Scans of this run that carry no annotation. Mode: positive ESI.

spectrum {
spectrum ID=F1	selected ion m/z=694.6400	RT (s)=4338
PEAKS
1) [326.3204,3]
2) [327.3256,5]
3) [338.3817,5]
4) [356.4077,24]
5) [357.4268,17]
6) [358.4391,3]
7) [369.4183,46]
8) [370.3774,100]
9) [371.3689,63]
10) [372.3676,3]
11) [566.7366,7]
12) [620.7932,3]
13) [630.8859,9]
14) [634.0111,4]
15) [634.8765,3]
16) [636.6025,6]
17) [638.7870,4]
18) [648.6614,4]
19) [651.0820,3]
20) [658.7613,4]
21) [676.5890,40]
22) [677.7487,44]
}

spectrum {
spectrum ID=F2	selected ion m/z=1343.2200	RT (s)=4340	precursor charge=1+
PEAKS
1) [680.6288,4]
2) [706.7885,3]
3) [708.7733,29]
4) [720.8394,2]
5) [722.7020,7]
6) [723.8104,2]
7) [734.8654,11]
8) [736.1285,8]
9) [736.7817,100]
10) [737.7858,7]
11) [738.7195,5]
12) [763.1472,3]
13) [764.1017,2]
14) [766.8401,2]
15) [1324.9218,4]
16) [1325.7097,5]
}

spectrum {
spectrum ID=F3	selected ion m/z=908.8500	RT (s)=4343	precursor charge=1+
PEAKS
1) [552.6613,3]
2) [553.6184,2]
3) [577.6904,3]
4) [578.6595,10]
5) [579.6743,15]
6) [580.6761,11]
7) [581.6913,9]
8) [605.7246,25]
9) [606.7263,84]
10) [607.6832,100]
11) [608.6749,32]
12) [609.6829,31]
13) [633.6884,5]
14) [634.7202,16]
15) [635.7150,23]
16) [891.1486,5]
17) [892.0048,13]
}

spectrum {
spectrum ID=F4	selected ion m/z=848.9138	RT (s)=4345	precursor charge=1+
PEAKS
1) [183.9787,7]
2) [547.5968,5]
3) [549.5714,52]
4) [550.6927,3]
5) [551.6021,17]
6) [575.6249,53]
7) [576.6266,5]
8) [577.6112,46]
9) [579.6460,3]
10) [603.6224,12]
11) [682.8691,5]
12) [773.0824,5]
13) [774.1121,4]
14) [777.0134,3]
15) [786.1060,5]
16) [790.9022,5]
17) [796.0518,11]
18) [813.1219,6]
19) [814.0349,33]
20) [816.9727,6]
21) [831.0238,61]
22) [832.0005,100]
}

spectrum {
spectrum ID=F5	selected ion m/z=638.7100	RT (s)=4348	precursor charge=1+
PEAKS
1) [620.0196,42]
2) [621.0649,2]
3) [638.7186,100]
}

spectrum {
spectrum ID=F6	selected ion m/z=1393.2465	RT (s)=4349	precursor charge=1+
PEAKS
1) [757.8764,11]
2) [764.9102,41]
3) [765.7585,67]
4) [766.8781,22]
5) [767.8965,43]
6) [775.0322,15]
7) [782.7531,31]
8) [783.8927,40]
9) [784.8025,18]
10) [785.8406,24]
11) [790.0438,12]
12) [790.8920,56]
13) [791.8588,64]
14) [793.8909,14]
15) [805.8215,11]
16) [807.1370,11]
17) [811.0013,13]
18) [833.7965,9]
19) [1334.5824,37]
20) [1362.4109,17]
21) [1376.4100,100]
22) [1377.4623,13]
}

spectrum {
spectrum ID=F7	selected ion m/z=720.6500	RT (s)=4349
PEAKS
1) [106.1331,3]
2) [113.0977,3]
3) [123.1166,4]
4) [179.0713,3]
5) [184.0728,100]
6) [185.0132,3]
7) [298.3074,4]
8) [300.3252,16]
9) [320.2054,3]
10) [338.3770,14]
11) [351.2293,6]
12) [352.3581,3]
13) [353.2425,5]
14) [356.3872,17]
15) [369.3457,3]
16) [376.1299,3]
17) [431.3162,3]
18) [493.0854,3]
19) [529.3004,3]
20) [567.8790,3]
21) [670.4014,3]
}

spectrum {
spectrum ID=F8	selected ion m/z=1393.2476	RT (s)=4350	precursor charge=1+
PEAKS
1) [753.9058,10]
2) [764.8118,61]
3) [765.8463,100]
4) [766.8042,67]
5) [767.8512,13]
6) [768.8352,9]
7) [771.0046,8]
8) [781.8916,22]
9) [782.9084,16]
10) [784.8342,23]
11) [788.8489,9]
12) [790.9697,67]
13) [792.8994,10]
14) [796.6554,9]
15) [804.9467,8]
16) [832.9027,9]
17) [1319.6163,8]
18) [1333.3827,14]
19) [1334.2397,8]
20) [1361.4347,9]
21) [1374.9342,18]
22) [1375.6892,29]
}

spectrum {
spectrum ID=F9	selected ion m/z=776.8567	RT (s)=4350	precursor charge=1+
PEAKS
1) [184.0605,2]
2) [370.4236,5]
3) [392.3778,4]
4) [758.1681,4]
5) [759.0477,32]
6) [759.9174,100]
}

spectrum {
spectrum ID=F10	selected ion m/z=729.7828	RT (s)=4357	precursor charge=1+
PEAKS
1) [365.4195,7]
2) [379.4355,8]
3) [435.4927,7]
4) [461.5544,7]
5) [477.5753,10]
6) [505.6115,10]
7) [533.6920,7]
8) [547.7396,9]
9) [561.7979,8]
10) [589.8247,7]
11) [603.8297,9]
12) [611.8771,7]
13) [617.7526,6]
14) [631.7632,7]
15) [645.9047,9]
16) [659.8103,8]
17) [673.9083,10]
18) [703.0051,34]
19) [710.8258,10]
20) [711.8850,100]
21) [712.8846,9]
22) [713.9244,7]
}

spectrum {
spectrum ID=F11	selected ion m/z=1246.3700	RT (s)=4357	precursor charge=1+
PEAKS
1) [296.3299,13]
2) [297.3338,9]
3) [324.3611,12]
4) [325.3646,6]
5) [352.3923,20]
6) [353.3954,17]
7) [354.3987,3]
8) [590.6572,4]
9) [591.6609,8]
10) [592.6650,2]
11) [608.6674,50]
12) [609.6710,93]
13) [610.6747,47]
14) [618.6894,4]
15) [619.6927,8]
16) [620.6965,4]
17) [636.6984,49]
18) [637.7027,100]
19) [638.7057,52]
}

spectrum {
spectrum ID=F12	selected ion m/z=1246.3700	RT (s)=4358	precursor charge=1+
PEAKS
1) [608.8643,47]
2) [609.8265,91]
3) [610.7918,45]
4) [611.6301,2]
5) [636.9280,50]
6) [637.8599,100]
7) [638.7938,55]
8) [639.5793,3]
}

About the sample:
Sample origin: Homo sapiens
Instrument: LTQ Orbitrap Velos
Sample: treatment: icMERS-CoV infection; material: primary lung fibroblasts; method: lipidomics LC-MS/MS, HSST3 column, positive mode; time: 24 h
Study: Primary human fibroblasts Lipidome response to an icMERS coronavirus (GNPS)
